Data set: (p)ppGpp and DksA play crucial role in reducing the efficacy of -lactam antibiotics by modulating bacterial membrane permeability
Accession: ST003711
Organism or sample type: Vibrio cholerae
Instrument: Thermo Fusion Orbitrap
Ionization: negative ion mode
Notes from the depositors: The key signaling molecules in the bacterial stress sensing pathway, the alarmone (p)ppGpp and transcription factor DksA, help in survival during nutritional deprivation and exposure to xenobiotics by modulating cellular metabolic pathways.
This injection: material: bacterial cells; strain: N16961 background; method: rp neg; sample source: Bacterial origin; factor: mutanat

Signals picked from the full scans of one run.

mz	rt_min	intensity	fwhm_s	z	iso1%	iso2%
434.9443	1.14	7.7e3	14	-	-	-
434.0303	1.14	6.0e3	12	-	-	-
445.9818	1.17	3.3e4	14	1	12	26
384.0329	1.17	3.3e4	11	-	-	-
444.0329	1.17	2.9e4	14	-	-	-
709.1142	1.17	2.9e4	9	-	-	-
186.0188	1.17	2.8e4	5	-	-	-
264.0727	1.17	2.7e4	16	-	-	-
347.0402	1.17	2.5e4	11	-	-	-
482.0308	1.17	2.5e4	18	1	21	-
286.0172	1.17	2.3e4	7	-	-	-
512.9605	1.17	2.2e4	18	1	27	-
715.1014	1.17	2.1e4	12	1	19	-
196.0476	1.17	2.1e4	7	-	-	-
151.0390	1.17	1.9e4	5	-	-	-
490.9786	1.17	1.8e4	14	-	-	-
430.0383	1.17	1.6e4	9	-	-	-
497.1055	1.17	1.3e4	7	-	-	-
340.9704	1.17	1.2e4	7	-	-	-
506.9734	1.17	1.1e4	25	-	-	-
476.0140	1.17	1.1e4	16	-	-	-
269.0757	1.17	1.1e4	12	-	-	-
430.0174	1.17	1.0e4	14	-	-	-
493.9866	1.17	9.3e3	14	-	-	-
594.1572	1.17	8.7e3	9	-	-	-
731.0963	1.17	8.0e3	9	-	-	-
466.0149	1.17	8.0e3	14	-	-	-
462.0250	1.17	7.7e3	16	-	-	-
452.0205	1.17	7.6e3	7	-	-	-
145.9416	1.17	7.5e3	73	-	-	-
444.0235	1.17	7.2e3	16	-	-	-
486.9841	1.17	6.9e3	12	-	-	-
447.0285	1.17	6.4e3	25	-	-	-
480.9498	1.17	6.2e3	14	-	-	-
499.0212	1.17	6.1e3	14	-	-	-
485.9736	1.17	6.1e3	11	-	-	-
580.9479	1.17	5.9e3	12	-	-	-
420.0096	1.17	5.6e3	21	-	-	-
295.9732	1.17	4.7e3	12	-	-	-
442.9774	1.17	4.7e3	12	-	-	-
